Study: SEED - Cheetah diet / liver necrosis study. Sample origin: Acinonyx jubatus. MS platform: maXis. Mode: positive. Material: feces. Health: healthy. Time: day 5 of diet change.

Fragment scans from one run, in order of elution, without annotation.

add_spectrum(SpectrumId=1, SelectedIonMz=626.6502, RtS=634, x=[149.0436,190.9015,267.0017,285.0081,331.9558,355.0694,356.0706,414.9771,456.9940,477.9894,513.2574,514.2556,540.0202,541.0071,542.0143,545.4058,559.0241,623.0300,624.0323,625.0425], I=[6.8,12.4,6.6,10.3,9.4,10.7,6.6,6.8,7.2,6.0,5.4,5.4,5.1,13.4,8.3,5.6,10.1,100.0,85.3,12.4])

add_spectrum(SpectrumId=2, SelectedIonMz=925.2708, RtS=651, x=[223.0662,225.0441,267.0008,281.0500,285.0075,297.0835,299.0623,341.0212,355.0707,356.0698,357.0720,359.0285,360.0331,361.0242,371.1015,372.1023,373.1006,429.0891,430.0912,431.0898,445.1212,922.0072], I=[12.3,7.8,7.5,11.2,9.3,7.0,21.9,7.2,100.0,41.8,28.2,25.1,7.6,7.2,42.8,13.4,13.2,28.3,14.5,8.0,14.7,9.5])

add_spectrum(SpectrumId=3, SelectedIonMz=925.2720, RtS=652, x=[149.0448,223.0642,281.0514,285.0114,297.0808,299.0623,300.0653,301.0615,341.0173,355.0707,356.0703,357.0704,358.0657,359.0281,360.0269,361.0257,371.1016,372.1037,373.0975,429.0881,430.0883,445.1212], I=[6.4,18.8,12.7,13.5,7.1,26.3,7.2,7.4,13.0,100.0,33.0,22.4,6.5,32.4,10.6,7.2,43.1,12.6,10.1,33.0,14.3,12.6])

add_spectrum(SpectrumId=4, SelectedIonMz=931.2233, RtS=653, x=[223.0649,225.0503,287.0032,299.0616,301.0605,341.0180,343.0182,355.0724,356.0710,357.0714,358.0721,359.0302,361.0302,372.1087,373.0999,374.0970,429.0847,430.0930,431.0823,432.0838,929.2239,931.2271], I=[6.5,6.5,9.0,6.2,9.3,6.9,6.5,24.6,24.2,38.6,27.3,15.7,7.6,8.8,18.0,8.6,6.3,14.0,12.2,7.7,100.0,82.0])

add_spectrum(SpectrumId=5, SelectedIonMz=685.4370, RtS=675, x=[685.2471,685.4368], I=[0.6,100.0])

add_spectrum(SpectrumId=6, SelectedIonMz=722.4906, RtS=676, x=[495.2661,496.2696,551.3258,552.3376,607.3915,608.3981,663.4528,664.4573,685.4357,686.4413], I=[7.8,4.1,12.5,3.9,11.0,4.9,5.3,3.2,100.0,28.1])

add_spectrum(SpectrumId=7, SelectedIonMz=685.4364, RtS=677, x=[683.4420,685.4370], I=[0.6,100.0])

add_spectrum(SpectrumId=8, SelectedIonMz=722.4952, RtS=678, x=[495.2661,551.3293,552.3396,607.3918,608.3956,663.4538,664.4583,685.4357,686.4420], I=[10.3,12.6,5.6,7.3,4.9,5.9,5.5,100.0,24.3])

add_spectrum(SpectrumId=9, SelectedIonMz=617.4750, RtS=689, x=[475.9901,477.9860,540.0025,559.5187,560.5219,561.5245,615.5865], I=[3.8,3.2,10.1,100.0,37.4,4.5,4.2])

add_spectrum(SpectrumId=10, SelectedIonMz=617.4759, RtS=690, x=[477.9882,540.0085,559.5174,560.5224,561.5248,615.5783], I=[3.6,10.8,100.0,36.1,7.5,5.0])

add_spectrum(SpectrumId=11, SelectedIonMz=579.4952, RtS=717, x=[90.9777,216.9258,576.4163,577.3959,579.4940], I=[6.1,3.1,5.0,4.5,100.0])

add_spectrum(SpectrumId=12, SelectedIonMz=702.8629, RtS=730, x=[90.9770,140.0686,158.9630,216.9217,226.9520,280.8949,294.9416,296.8640,362.9276], I=[4.9,3.9,18.3,3.4,100.0,9.2,6.7,4.3,11.7])
